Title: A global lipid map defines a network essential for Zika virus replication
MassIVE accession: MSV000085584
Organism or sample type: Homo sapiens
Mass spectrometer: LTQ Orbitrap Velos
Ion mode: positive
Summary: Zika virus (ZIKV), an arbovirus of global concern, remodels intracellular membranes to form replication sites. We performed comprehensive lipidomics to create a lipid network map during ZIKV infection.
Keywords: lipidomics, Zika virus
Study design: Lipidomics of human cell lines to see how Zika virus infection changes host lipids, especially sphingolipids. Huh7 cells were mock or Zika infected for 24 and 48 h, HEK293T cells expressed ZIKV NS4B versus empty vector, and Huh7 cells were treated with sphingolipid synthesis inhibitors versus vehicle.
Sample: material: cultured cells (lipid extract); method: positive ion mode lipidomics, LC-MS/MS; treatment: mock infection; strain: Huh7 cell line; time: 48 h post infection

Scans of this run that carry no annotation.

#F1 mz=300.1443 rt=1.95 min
283.1277 9999; 282.2572 3964; 240.8302 3503; 162.0623 1965; 112.1080 1349; 228.2805 1300; 158.1943 1019; 256.0398 853; 122.9660 760; 164.9602 622; 148.8670 578; 178.1254 511; 139.8391 503

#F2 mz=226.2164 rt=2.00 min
167.2040 9999; 208.2344 9472; 209.2452 5551; 166.1003 5063; 139.9615 4211; 129.0558 2766; 186.0851 1167; 155.1651 1160; 122.1087 1086; 139.1602 854; 144.0041 760; 134.9873 691; 127.0466 610; 181.1814 604

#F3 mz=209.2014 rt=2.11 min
191.1821 9999; 139.1817 4533; 167.1024 4213; 149.0558 2568; 181.1345 1604; 117.1581 624; 182.1919 522; 121.0371 403

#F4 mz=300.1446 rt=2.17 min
283.1735 9999; 258.8704 4272; 168.0542 2032; 115.1545 1983; 241.0588 1434; 172.1951 1400; 204.9102 1157; 185.1696 1119; 254.2325 1102; 264.1605 1030; 241.8939 988; 258.1770 980; 265.1791 959; 228.8596 925

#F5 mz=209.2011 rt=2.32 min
191.1220 9999; 139.1251 5102; 149.0507 3816; 167.1573 3322; 192.0644 889; 121.1375 820; 173.0536 556; 206.2029 485; 81.0837 352; 152.1718 305

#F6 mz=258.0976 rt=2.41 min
112.1086 9999; 143.1760 9286; 213.2725 9101; 241.1954 8861; 155.1216 6786; 217.0819 6415; 213.9484 6357; 215.1764 5908; 186.0115 4060; 116.9556 3974; 212.1491 3872; 198.8515 3452; 223.7876 2702; 200.2089 2079

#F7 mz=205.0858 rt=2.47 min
205.0873 9999; 162.1285 3219; 168.9798 2088

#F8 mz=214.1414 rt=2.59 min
196.2513 9999; 197.1979 2981; 155.1951 2888; 131.1718 2773; 172.2093 2198; 158.0136 1544; 139.1236 1212; 179.2264 1193; 142.1840 901; 58.0845 871

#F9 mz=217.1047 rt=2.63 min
199.1546 9999; 155.1499 6772; 173.2003 4055; 175.1631 3012; 189.2039 2311; 161.1257 1947; 158.0863 1783; 200.0963 1410; 143.9110 1361; 125.0424 1127; 101.0856 892; 143.1038 809; 103.1353 587; 117.0389 532

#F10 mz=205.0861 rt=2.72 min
149.0341 9999; 187.2404 6430; 177.0558 3571; 173.1218 2668; 188.2143 973; 161.1925 891; 147.1956 820; 112.1141 796; 133.1186 778; 135.1587 776

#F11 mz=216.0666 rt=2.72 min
216.0664 9999; 157.0259 303; 128.0139 183

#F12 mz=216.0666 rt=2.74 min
198.1508 9999; 128.0569 4057; 184.2249 1689; 157.0643 1594; 147.0549 1272; 111.1292 1194; 85.0812 1171; 199.0668 884; 88.0869 665; 160.1776 471; 170.0507 442; 142.1754 441; 134.0879 348

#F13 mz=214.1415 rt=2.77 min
197.2038 9999; 186.1247 2339; 196.1689 2234; 150.0241 2120; 182.2104 2043; 168.1670 1241; 139.1168 1191; 140.1653 506

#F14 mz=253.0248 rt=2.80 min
171.0392 9999; 187.0468 2085; 235.1872 1354; 104.9940 942; 217.2433 347

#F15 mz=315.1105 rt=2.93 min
297.2646 9999; 257.2414 5873; 273.3402 4912; 216.2437 4216; 147.1259 4160; 256.0215 4030; 229.2462 3830; 283.1617 3601; 232.9543 3515; 130.9966 3430; 301.0960 3313; 259.1116 3091; 123.1591 2983; 234.1165 2561

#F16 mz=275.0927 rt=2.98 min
128.9534 9999; 125.0573 4799; 234.9178 1726; 173.0243 1420; 275.0924 693; 143.0680 478

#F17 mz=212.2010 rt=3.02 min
153.1021 9999; 195.1940 8236; 194.1776 5527; 141.1445 2251; 177.0732 1808; 176.1541 1285; 152.0333 1177; 170.2006 1060; 112.1187 1045; 180.0446 987; 192.9958 526; 97.0694 520; 127.1580 506; 134.9644 484

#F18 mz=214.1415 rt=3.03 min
214.1420 9999; 158.0269 1164; 141.0007 724; 197.1540 665; 196.1698 606; 161.1322 537; 95.0854 462

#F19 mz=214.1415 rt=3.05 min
197.2453 9999; 196.2460 3383; 179.1535 2627; 131.0868 1438; 158.1384 1091; 173.0209 698; 88.0792 684; 108.0998 669; 98.0642 395

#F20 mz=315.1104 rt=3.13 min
203.0079 9999; 128.9531 5015; 187.1116 3218; 274.9113 2294; 149.0487 1508; 298.0117 1497; 190.8075 1473; 304.1857 1436

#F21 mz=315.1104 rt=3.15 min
297.1723 9999; 216.0676 7089; 297.8770 4709; 307.2651 4211; 269.2344 2885; 292.2128 2741; 256.0351 2661; 271.2545 2491; 184.2095 2263; 167.0636 2093; 295.8935 2007; 232.9471 1971; 227.0231 1881; 203.0053 1714

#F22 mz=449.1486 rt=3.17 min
393.0862 9999; 337.0235 4829; 449.1452 1539; 128.9534 1435; 260.9922 1260; 328.8336 525

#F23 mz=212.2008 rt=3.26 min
153.1547 9999; 154.1646 3613; 152.1971 2844; 138.1780 1363; 126.1379 872; 195.1991 790; 136.1376 721; 179.1537 715; 178.1291 600; 184.1555 484; 167.2041 383; 125.1168 351

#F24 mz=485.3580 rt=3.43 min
302.2631 9999; 184.1618 4763; 427.3131 3325; 467.2765 2253; 303.3250 1866; 385.3141 1648; 425.1601 1531; 468.2685 1254; 401.1873 1216; 365.3199 1149; 424.2593 928; 387.2639 683; 453.3457 610; 369.2072 582

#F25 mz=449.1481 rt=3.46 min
393.0862 9999; 337.0230 4470; 128.9533 3464; 260.9918 1377; 328.8311 1188; 449.1492 954; 300.1297 395; 129.1548 371; 142.9601 340; 316.0343 331; 113.9861 321

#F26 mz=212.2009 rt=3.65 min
153.1812 9999; 194.2408 6757; 195.1935 2627; 140.1843 1627; 152.1096 1368; 122.0844 1124; 166.1827 1016; 69.0986 415; 183.1346 327; 142.0947 307

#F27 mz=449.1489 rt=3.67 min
393.0857 9999; 337.0231 5590; 128.9532 3672; 140.1434 1680; 449.1441 1566; 328.8322 1080; 260.9922 1075; 385.0873 470; 212.9514 453; 132.8877 436; 335.2510 430; 417.2289 397; 344.1545 387

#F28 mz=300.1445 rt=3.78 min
283.2064 9999; 282.1187 4433; 200.2002 2636; 241.0236 2429; 273.3301 722; 272.3323 711; 162.1389 688; 119.0498 555; 138.1724 544; 279.9792 444; 204.9313 438; 153.1073 401; 240.2397 353

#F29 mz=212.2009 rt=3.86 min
153.1158 9999; 194.1852 3706; 195.1488 2264; 184.1129 1450; 152.0839 1120; 155.1779 917; 127.0956 587; 130.1319 585; 159.1706 577; 193.0226 544; 86.8700 451; 185.0969 394

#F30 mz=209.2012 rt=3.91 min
191.1736 9999; 149.1496 6279; 139.1852 4243; 167.1117 2240; 191.8366 1313; 121.0210 877; 135.1520 752; 84.9890 740; 173.1206 698; 151.1711 528; 88.9511 522; 164.1516 338

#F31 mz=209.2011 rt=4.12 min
191.1997 9999; 139.1498 3418; 149.1417 3130; 133.1619 1139; 124.1579 879; 92.9368 622; 119.1330 420; 152.1442 351; 192.2450 334; 81.0114 308

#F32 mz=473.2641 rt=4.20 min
415.2002 9999; 417.2105 7714; 357.1165 1854; 391.2195 1222; 416.1128 1205; 455.3070 1135; 358.1992 1006; 413.9952 843; 371.2137 536; 361.2329 512; 285.1353 511; 413.1174 484; 456.2571 463; 388.0208 459

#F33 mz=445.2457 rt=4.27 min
429.0657 9999; 386.9795 1830; 427.1639 1490; 360.9177 1255; 385.0150 765; 363.0905 559; 389.2138 526; 383.0744 474; 401.1455 461; 388.0635 440; 438.6530 383; 325.3165 308

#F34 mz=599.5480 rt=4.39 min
487.3944 9999; 460.3625 6186; 486.4360 1216; 488.3706 1120; 348.2242 669; 461.3548 610; 140.0225 538

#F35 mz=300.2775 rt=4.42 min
300.2775 9999; 140.1433 2895; 263.7332 1644; 291.7644 195

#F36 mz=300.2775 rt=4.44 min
140.1047 9999; 263.8386 3791; 291.7236 2059; 244.2283 705; 282.2103 471; 283.0970 454; 292.3587 442

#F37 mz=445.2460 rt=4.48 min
429.1099 9999; 387.2003 2043; 428.1393 1211; 340.9723 1108; 427.1895 976; 362.9214 891; 359.1425 877; 385.1093 876; 445.2475 844; 389.1405 793; 436.7435 722; 360.0559 545; 403.1309 360; 360.8880 318

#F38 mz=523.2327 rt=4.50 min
465.1031 9999; 505.1754 2656; 475.4579 1426; 479.0162 1327; 463.0318 1267; 438.1082 1152; 500.8378 726; 493.8891 634; 506.1539 633; 366.9027 613; 383.1348 589; 481.0688 579; 447.4489 535; 466.8761 492

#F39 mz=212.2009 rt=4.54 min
153.1391 9999; 154.1222 2240; 194.0319 843; 140.1539 814; 123.1298 578; 184.2303 507; 115.1471 305

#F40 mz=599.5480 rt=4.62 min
487.4427 9999; 460.4465 6562; 488.5246 1627; 486.5432 884; 461.4809 824; 140.1721 628; 348.2933 601; 517.0235 313; 541.2099 301

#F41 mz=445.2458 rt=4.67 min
429.1419 9999; 386.9774 3488; 427.3639 3320; 428.2757 2412; 362.9320 2115; 384.9253 1503; 360.2771 1035; 355.3840 542; 183.1893 438; 388.0713 430; 287.1342 339

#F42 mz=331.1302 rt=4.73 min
275.0133 9999; 175.0430 6952; 231.1875 4863; 313.1877 3462; 295.3014 2047; 227.1224 1103; 271.0621 954; 253.0375 843; 181.0336 664; 259.2292 555; 272.1114 552; 276.0783 529; 317.2826 522; 313.8625 508

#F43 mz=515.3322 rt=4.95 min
457.2052 9999; 357.1067 8851; 497.0879 8412; 454.8169 7839; 498.2751 7429; 415.2307 6372; 329.1378 5638; 432.8279 5149; 377.3200 4545; 506.6740 4169; 430.9516 3757; 142.9124 3218; 417.4231 3168; 439.4027 2797

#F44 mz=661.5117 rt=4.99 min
522.3721 9999; 643.4939 6381; 474.3900 1472; 549.4327 799; 587.4147 453

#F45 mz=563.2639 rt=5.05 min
507.1728 9999; 563.2673 1195; 505.1156 1006; 477.8118 789; 545.3909 724; 481.0262 721; 506.0519 550; 503.0450 521; 504.1883 401; 516.4786 373; 479.2617 317; 449.4413 316

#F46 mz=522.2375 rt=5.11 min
449.0789 9999; 505.1904 3386; 466.2094 1330; 504.2590 1263; 463.0318 749; 464.1827 616; 440.8574 590; 436.9310 498; 465.2233 372; 480.1744 355; 386.8647 305

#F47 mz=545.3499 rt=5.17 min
489.1597 9999; 487.1577 6406; 500.9590 3786; 527.4039 3667; 463.4666 2961; 528.2482 2409; 526.5789 1968; 467.1880 1705; 459.9336 1479; 505.5098 1343; 485.0854 1328; 504.4698 1182; 488.0264 1175; 486.0483 1106

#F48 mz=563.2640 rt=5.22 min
507.3224 9999; 424.3971 6069; 505.0732 3955; 503.1681 2986; 546.3369 2976; 516.5848 2890; 477.9633 2012; 545.1776 1990; 506.3003 1693; 480.9942 1661; 479.2393 1391; 451.3544 1360; 519.1336 1127; 443.5098 1016

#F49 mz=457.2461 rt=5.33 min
156.1383 9999; 128.9534 3237; 157.1417 2063; 372.1656 1771; 357.1458 904; 131.1454 586; 154.9464 558; 100.9218 544

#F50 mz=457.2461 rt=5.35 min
439.2807 9999; 399.1515 8568; 372.0062 6098; 397.1844 4697; 373.1117 4387; 156.1801 3757; 157.1988 2842; 398.3452 2119; 329.2804 1987; 357.3046 1728; 421.3802 1556; 375.0742 1402; 440.2976 1206; 270.3408 1088

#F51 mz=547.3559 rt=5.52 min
530.2877 9999; 487.4365 3319; 529.2678 2868; 488.2637 2712; 465.0680 2637; 489.1981 2556; 486.7944 2478; 463.0319 2239; 362.3141 1781; 505.1260 1485; 461.9715 1101; 532.6021 981; 330.3239 928; 538.6281 886

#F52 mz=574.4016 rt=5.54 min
487.2699 9999; 556.5257 5410; 431.3855 3789; 493.1129 2595; 447.2182 2355; 515.2862 1710; 517.3736 1700; 444.3029 1279; 471.2615 1218; 557.4821 1166; 519.1561 1126; 514.1366 1124; 483.9680 1118; 417.3814 1070

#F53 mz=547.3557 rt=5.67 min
530.3322 9999; 529.2377 6182; 488.3751 4899; 487.4246 3030; 460.0074 2648; 463.1190 1609; 475.3594 1556; 502.8383 1509; 371.2276 1464; 494.2563 1261; 538.8143 1219; 486.7506 1149; 503.9558 1089; 485.3205 1070

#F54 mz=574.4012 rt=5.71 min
556.5089 9999; 487.2722 8285; 431.1942 3005; 515.5670 2344; 517.0679 2237; 426.3571 1992; 516.2400 1747; 435.4684 1575; 526.7413 1506; 461.4672 1505; 557.4370 1471; 489.2548 1367; 462.4526 1345; 488.4330 1222

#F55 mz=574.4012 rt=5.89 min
487.2450 9999; 556.3877 5483; 431.2600 3064; 557.4659 2998; 517.1624 1544; 447.9886 1254; 489.1203 1160; 513.6266 795; 456.1267 777; 510.3361 720; 532.2562 685; 504.6532 615; 516.2308 596; 375.2095 594

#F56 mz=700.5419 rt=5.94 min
214.2530 9999; 531.2618 2104; 326.0782 363; 431.2253 352; 665.1279 337; 258.2975 336; 318.6718 335; 349.0798 334; 317.2440 326; 281.3435 321; 573.1967 317; 308.7501 315; 622.7763 312

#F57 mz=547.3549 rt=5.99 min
530.2900 9999; 487.3302 5851; 529.3291 5292; 488.3164 4581; 408.3640 1548; 371.2456 848; 209.1187 846; 490.0913 758; 511.6207 744; 393.2275 657; 489.0536 653; 411.2817 650; 432.2682 512; 537.3528 480

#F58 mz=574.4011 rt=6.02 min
487.3367 9999; 431.2184 3200; 488.4806 942; 301.0759 386; 556.4138 376; 386.4062 348

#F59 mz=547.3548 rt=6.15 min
488.3873 9999; 487.3138 8911; 530.4742 3532; 529.1210 2648; 529.8197 2003; 538.7861 1735; 432.3134 1008; 229.7850 946; 348.2261 828; 362.3667 540; 375.2435 453; 462.5663 310

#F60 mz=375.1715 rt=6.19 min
319.1096 9999; 263.0470 6943; 375.1724 4372

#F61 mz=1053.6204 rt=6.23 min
509.3153 9999; 995.5247 8759; 567.2751 7172; 994.8697 1438; 998.6273 865; 993.8502 856; 568.8472 385

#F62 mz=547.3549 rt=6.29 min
530.3288 9999; 487.3666 9175; 488.3404 7534; 529.5188 2298; 538.0735 2082; 489.2157 1640; 449.3577 1479; 486.2761 1173; 184.0802 992; 177.0999 890; 371.1786 884; 509.2228 822; 493.5107 771; 178.1396 659

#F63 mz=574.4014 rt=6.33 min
487.2782 9999; 516.3570 8793; 431.2768 3178; 556.2231 3137; 565.3200 2250; 566.1768 1531; 477.0525 1501; 457.2306 1175; 401.0882 1146; 562.6769 1051; 467.8118 997; 517.1931 997; 546.4917 984; 557.0677 970

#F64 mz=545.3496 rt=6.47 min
536.8842 9999; 184.1045 8676; 487.1168 3532; 527.3716 3452; 463.4070 3418; 397.1422 2215; 484.9836 2142; 359.1234 1788; 343.1727 1505; 385.1962 1488; 439.1345 1338; 487.7306 1247; 470.9570 1177; 450.1653 1147

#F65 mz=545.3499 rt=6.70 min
485.2650 9999; 527.3707 9965; 545.3577 5263; 184.1036 3986; 526.7258 2474; 486.2124 2093; 487.2982 1907; 528.3095 1814; 388.4198 1542; 503.7272 1316; 460.1002 1310; 185.1756 1182; 469.1949 1147; 463.2701 1076

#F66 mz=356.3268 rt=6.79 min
320.3372 9999; 339.3345 8105; 338.3511 3735; 296.9887 3405; 298.1390 2328; 268.1070 1982; 287.1820 1699; 141.1604 1614; 264.2179 1597; 300.2731 1522; 299.0938 1422; 229.1877 1335; 137.0235 1302; 313.2082 1293

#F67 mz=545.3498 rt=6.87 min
485.2032 9999; 527.2712 8744; 463.2385 4724; 487.1931 4409; 459.9772 3662; 486.2443 2776; 460.9651 1737; 518.6570 1525; 528.2835 1333; 508.8929 1244; 429.2177 1241; 416.1874 1120; 473.4263 1083; 307.2522 1037

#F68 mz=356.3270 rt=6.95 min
338.3401 9999; 339.2916 8656; 299.2455 3298; 229.2022 3257; 285.3366 3225; 298.1702 3176; 337.3832 3071; 268.3244 2773; 230.1948 2517; 274.9276 2375; 296.0465 2263; 297.1228 1673; 315.2321 1659; 282.1985 1592

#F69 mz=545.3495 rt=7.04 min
359.2202 9999; 487.1763 3388; 485.2742 2276; 545.3441 2192; 463.2917 2059; 527.4670 1866; 486.1785 1795; 500.8932 1241; 528.2653 1089; 381.2097 994; 526.8073 991; 509.2216 988; 461.1698 901; 360.1390 840

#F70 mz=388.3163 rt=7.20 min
371.2865 9999; 370.3670 4914; 302.9792 2876; 350.1587 1781; 330.2213 1738; 329.1372 1210; 316.2326 839; 255.1360 812; 343.2613 806; 342.2286 740; 372.2895 669; 332.2173 617; 225.1178 606; 333.2364 605

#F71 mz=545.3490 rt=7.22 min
527.4908 9999; 485.2388 9584; 359.2169 8969; 487.3041 8827; 460.9818 6596; 489.3133 6415; 463.1988 5678; 486.5738 4599; 526.8019 3278; 460.0556 3130; 488.2066 2971; 528.4915 2717; 345.3201 2583; 464.2092 2517

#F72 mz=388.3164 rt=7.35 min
371.2831 9999; 269.2449 2370; 328.2368 1997; 370.3052 1626; 303.0380 1384; 347.2258 1328; 329.1595 1095; 330.3269 987; 307.0212 941; 305.0807 764; 163.0696 569; 331.0959 529; 354.0369 524; 334.3300 521

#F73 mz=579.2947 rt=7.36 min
465.1803 9999; 409.1175 8271; 259.0128 6201; 433.1531 5297; 213.0520 4533; 387.1921 3664; 331.1307 3217; 377.0912 2646; 128.9532 2446; 301.1407 1191; 441.3568 736; 328.8320 647; 195.0437 635; 164.9212 599

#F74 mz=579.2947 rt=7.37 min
465.1427 9999; 523.2108 3996; 521.2626 1230; 409.1709 728; 301.1058 573; 497.0898 354

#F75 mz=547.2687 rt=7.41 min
184.0734 9999; 128.9535 2143; 185.0774 2135; 433.1542 1944; 547.2721 1000; 515.7962 862; 490.2178 798; 90.0905 757; 385.1589 729; 414.3248 698; 439.8564 677; 467.8985 627; 383.4286 599; 181.8309 547

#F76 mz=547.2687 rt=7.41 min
529.3687 9999; 530.4393 6284; 184.0350 5356; 528.3367 4538; 487.2948 2861; 489.5023 1554; 433.1277 1461; 488.7064 1121; 462.0140 1079; 465.1221 917; 490.2555 743; 491.2652 502; 463.0515 464; 403.2799 450

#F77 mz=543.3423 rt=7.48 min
487.1879 9999; 485.1935 2380; 461.2477 1704; 525.3959 734; 426.9088 496; 458.0325 454; 526.4137 330

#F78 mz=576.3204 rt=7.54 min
518.3254 9999; 433.1315 7333; 517.3774 1030; 559.4070 554; 491.2843 495; 349.2123 495; 489.2356 344; 520.4213 341; 519.2507 310

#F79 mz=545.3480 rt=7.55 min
486.2669 9999; 146.9818 9555; 485.2640 5170; 340.2920 2685; 339.2878 1431; 128.9535 1390; 463.2209 991; 147.9851 398; 362.2769 375; 361.2723 310; 412.2470 303

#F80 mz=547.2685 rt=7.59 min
491.0974 9999; 529.4059 3354; 528.3519 1339; 530.2748 1090; 489.4971 966; 433.1904 627; 465.3590 586; 485.1575 396; 399.0835 312; 462.0194 311; 184.0085 309

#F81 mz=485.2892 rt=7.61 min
133.0204 9999; 351.1111 4265; 169.0096 1678; 333.1795 1577; 146.9922 924; 335.1264 884; 187.0443 619; 467.2510 502; 138.9873 405; 279.0580 394; 303.1168 383; 151.0451 369; 243.1922 344; 285.0929 332

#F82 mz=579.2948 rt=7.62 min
465.1130 9999; 523.1936 7392; 521.0707 4646; 519.2989 1075; 561.4361 629; 518.4030 567; 522.3286 551; 497.1047 442

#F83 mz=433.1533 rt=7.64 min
377.0969 9999; 335.1594 6542; 279.1136 3132; 321.0376 3051; 215.1419 1335; 244.9897 1153; 271.2734 770; 223.0342 750

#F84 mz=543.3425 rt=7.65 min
487.0831 9999; 485.3634 1144; 535.1131 553; 472.5301 408; 445.3680 386; 484.2023 374; 526.5605 321

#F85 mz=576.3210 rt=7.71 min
518.3575 9999; 433.2632 3820; 520.2590 3567; 559.4521 1922; 495.2324 1787; 519.3823 1626; 516.2021 1503; 558.1798 1404; 491.0882 1326; 515.1972 969; 492.0500 934; 567.8809 850; 531.8019 829; 533.2039 642

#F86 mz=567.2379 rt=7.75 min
509.1648 9999; 485.2226 6945; 549.2947 5615; 509.9125 5043; 507.0612 4865; 550.1354 4818; 464.1525 4813; 511.1578 4650; 508.3881 4024; 548.6357 3330; 482.0021 3305; 486.0895 3253; 558.7297 2668; 523.0607 2561

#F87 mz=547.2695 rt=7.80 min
530.3549 9999; 529.2920 4973; 487.2013 2993; 491.3596 2820; 465.1501 1783; 538.3726 1175; 403.2120 1065; 490.1044 987; 527.3239 923; 461.7150 854; 489.2996 798; 463.2086 774; 488.4099 626; 503.5734 472

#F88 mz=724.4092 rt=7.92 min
637.3818 9999; 659.3475 1084; 638.5008 926; 707.6385 738; 642.3777 484; 184.0463 456; 536.9504 400; 705.7110 388; 539.2490 377; 665.5115 363; 293.2122 334; 582.3787 334; 675.5740 322; 266.2645 306

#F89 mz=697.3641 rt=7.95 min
659.3163 9999; 637.3173 6996; 638.3446 4843; 660.3658 2359; 688.4223 1732; 573.1597 1122; 667.3741 1014; 416.4888 707; 676.4904 363

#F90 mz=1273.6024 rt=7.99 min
581.2413 9999; 637.3060 2966; 525.1776 2907; 469.0919 912; 526.1570 843; 413.0237 690; 393.0901 627; 717.6503 580; 509.1208 574; 433.4700 525; 1071.6908 504; 191.1462 503; 347.3823 478; 396.6570 472

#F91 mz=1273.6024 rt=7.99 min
637.3058 9999; 581.2568 4113; 525.2156 1616
